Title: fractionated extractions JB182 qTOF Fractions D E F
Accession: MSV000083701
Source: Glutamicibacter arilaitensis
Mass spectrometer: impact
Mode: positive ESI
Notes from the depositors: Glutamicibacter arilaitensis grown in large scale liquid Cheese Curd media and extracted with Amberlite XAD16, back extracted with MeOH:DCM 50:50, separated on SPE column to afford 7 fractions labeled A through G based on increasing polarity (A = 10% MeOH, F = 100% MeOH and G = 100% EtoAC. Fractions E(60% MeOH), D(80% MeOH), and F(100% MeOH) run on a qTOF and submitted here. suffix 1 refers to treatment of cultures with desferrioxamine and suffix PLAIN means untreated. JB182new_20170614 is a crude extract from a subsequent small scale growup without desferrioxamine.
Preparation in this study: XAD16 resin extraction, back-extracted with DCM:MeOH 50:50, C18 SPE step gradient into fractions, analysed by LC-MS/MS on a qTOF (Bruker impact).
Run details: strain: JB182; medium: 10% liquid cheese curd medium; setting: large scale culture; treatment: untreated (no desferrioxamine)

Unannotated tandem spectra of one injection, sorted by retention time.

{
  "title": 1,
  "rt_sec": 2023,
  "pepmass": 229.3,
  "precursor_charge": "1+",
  "peaks": [[209.1, 100], [212.0, 83], [211.1, 34], [215.1, 9], [210.2, 9], [203.0, 5]]
}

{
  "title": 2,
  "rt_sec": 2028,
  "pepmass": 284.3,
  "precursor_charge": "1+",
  "peaks": [[265.3, 100], [229.1, 67], [237.1, 55], [225.1, 45], [219.1, 44], [247.1, 41], [267.0, 33], [266.3, 32], [238.4, 21], [207.0, 18], [207.7, 17], [239.7, 17], [264.5, 16], [215.3, 14]]
}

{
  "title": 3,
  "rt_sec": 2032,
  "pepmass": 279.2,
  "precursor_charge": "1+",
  "peaks": [[219.0, 100], [201.0, 25], [220.1, 12], [234.0, 7], [235.1, 5]]
}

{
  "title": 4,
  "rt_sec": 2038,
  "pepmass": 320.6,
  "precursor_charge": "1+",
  "peaks": [[303.4, 100], [219.0, 71], [292.2, 69], [248.2, 51], [273.0, 46], [230.3, 44], [301.3, 23], [207.0, 11], [302.1, 10], [299.0, 10], [218.1, 5]]
}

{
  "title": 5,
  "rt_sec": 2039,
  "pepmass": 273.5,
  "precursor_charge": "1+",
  "peaks": [[227.3, 100], [202.1, 41], [239.1, 34], [215.0, 28], [224.4, 26], [254.9, 23], [226.1, 22], [217.2, 21], [251.9, 20], [241.1, 18], [228.3, 15], [253.0, 13], [254.0, 10], [209.1, 10]]
}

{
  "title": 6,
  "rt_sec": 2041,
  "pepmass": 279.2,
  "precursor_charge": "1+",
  "peaks": [[219.0, 100], [200.9, 29], [221.1, 13], [220.0, 4]]
}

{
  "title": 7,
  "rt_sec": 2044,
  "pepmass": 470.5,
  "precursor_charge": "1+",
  "peaks": [[270.2, 100], [298.2, 20], [271.2, 19], [326.3, 15], [354.4, 10], [451.3, 10], [257.2, 8], [228.1, 5], [242.2, 5]]
}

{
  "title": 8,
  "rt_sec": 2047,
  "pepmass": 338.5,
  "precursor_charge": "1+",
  "peaks": [[321.3, 100], [303.3, 81], [322.2, 12], [304.4, 11], [205.1, 10], [319.3, 10], [282.2, 7], [221.2, 5], [268.1, 5], [240.2, 5], [254.1, 4]]
}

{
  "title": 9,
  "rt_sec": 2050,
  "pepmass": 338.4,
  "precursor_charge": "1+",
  "peaks": [[303.4, 100], [321.3, 91], [304.3, 16], [322.3, 8], [254.3, 6], [237.2, 6], [224.9, 6], [221.0, 5], [240.1, 5]]
}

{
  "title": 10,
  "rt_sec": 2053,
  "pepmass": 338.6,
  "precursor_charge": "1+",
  "peaks": [[321.2, 100], [303.3, 84], [322.4, 16], [304.3, 13], [321.6, 13], [254.2, 6], [296.0, 4]]
}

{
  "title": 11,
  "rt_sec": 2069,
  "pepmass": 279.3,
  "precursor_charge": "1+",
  "peaks": [[219.0, 100], [201.0, 35], [220.0, 21]]
}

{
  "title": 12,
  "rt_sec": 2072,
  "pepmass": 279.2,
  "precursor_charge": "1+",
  "peaks": [[219.0, 100], [201.0, 24], [219.9, 12]]
}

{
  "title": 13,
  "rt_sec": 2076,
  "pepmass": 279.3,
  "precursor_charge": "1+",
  "peaks": [[219.0, 100], [201.0, 14], [219.9, 11], [202.9, 5]]
}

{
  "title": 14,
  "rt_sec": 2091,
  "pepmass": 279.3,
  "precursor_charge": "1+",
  "peaks": [[219.0, 100], [200.9, 27], [202.0, 16], [220.0, 15]]
}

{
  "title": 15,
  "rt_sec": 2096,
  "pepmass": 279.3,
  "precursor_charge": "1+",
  "peaks": [[219.0, 100], [201.0, 32], [206.0, 11]]
}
